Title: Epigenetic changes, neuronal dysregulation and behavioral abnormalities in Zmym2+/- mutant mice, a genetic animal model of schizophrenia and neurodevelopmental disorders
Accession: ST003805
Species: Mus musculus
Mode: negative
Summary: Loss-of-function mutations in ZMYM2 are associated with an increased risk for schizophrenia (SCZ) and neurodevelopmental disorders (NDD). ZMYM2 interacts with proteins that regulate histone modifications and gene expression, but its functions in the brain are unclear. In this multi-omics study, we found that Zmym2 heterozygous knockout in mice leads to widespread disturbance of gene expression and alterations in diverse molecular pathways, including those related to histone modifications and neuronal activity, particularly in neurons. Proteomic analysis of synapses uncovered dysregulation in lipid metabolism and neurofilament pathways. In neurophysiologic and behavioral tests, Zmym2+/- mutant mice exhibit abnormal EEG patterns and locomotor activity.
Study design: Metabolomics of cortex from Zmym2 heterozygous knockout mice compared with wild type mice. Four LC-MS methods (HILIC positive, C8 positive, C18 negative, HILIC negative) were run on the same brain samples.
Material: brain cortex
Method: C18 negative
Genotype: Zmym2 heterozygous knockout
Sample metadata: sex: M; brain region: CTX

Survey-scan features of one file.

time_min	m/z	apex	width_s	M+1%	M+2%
16.53	117.929	5.1e6	2	-	-
16.56	293.179	1.2e7	11	-	-
16.56	117.929	3.5e6	1	-	-
16.58	109.004	3.1e7	7	-	-
16.58	151.014	6.8e6	19	7	-
16.58	106.041	5.8e6	2	-	-
16.58	212.075	4.0e6	1	-	-
16.59	325.184	8.0e7	10	20	4
16.59	339.199	1.6e7	12	18	-
16.60	135.895	4.7e6	4	6	-
16.60	117.929	4.0e6	2	-	-
16.60	212.075	3.7e6	2	10	4
16.65	106.041	7.6e6	1	4	-
16.65	135.894	4.6e6	5	6	-
16.65	117.929	3.4e6	9	-	-
16.70	106.005	6.6e6	11	-	-
16.70	158.939	5.6e6	14	-	-
16.70	135.895	3.5e6	4	-	-
16.77	106.041	1.1e7	3	5	-
16.78	212.075	5.1e6	3	11	5
16.84	106.041	6.5e6	1	5	-
16.90	106.041	1.2e7	1	5	1
16.94	106.041	2.1e7	1	6	-
16.94	212.075	6.3e6	2	10	4
16.96	106.041	8.2e6	1	-	-
17.00	107.036	3.6e6	1	-	-
17.04	106.041	3.5e6	1	-	-
17.09	106.041	8.5e6	1	-	-
17.10	136.892	4.2e6	3	-	-
17.11	109.004	2.9e7	45	4	-
17.11	149.994	1.3e8	65	5	-
17.11	151.014	6.2e6	27	-	-
17.11	158.939	3.6e6	25	-	-
17.13	212.075	5.0e6	6	10	5
17.18	136.892	3.5e6	2	-	-
17.22	136.892	3.9e6	1	-	-
17.22	106.041	6.7e6	2	-	-
17.24	136.892	4.1e6	2	-	-
17.27	106.041	1.4e7	1	6	-
17.31	106.041	1.5e7	2	5	-
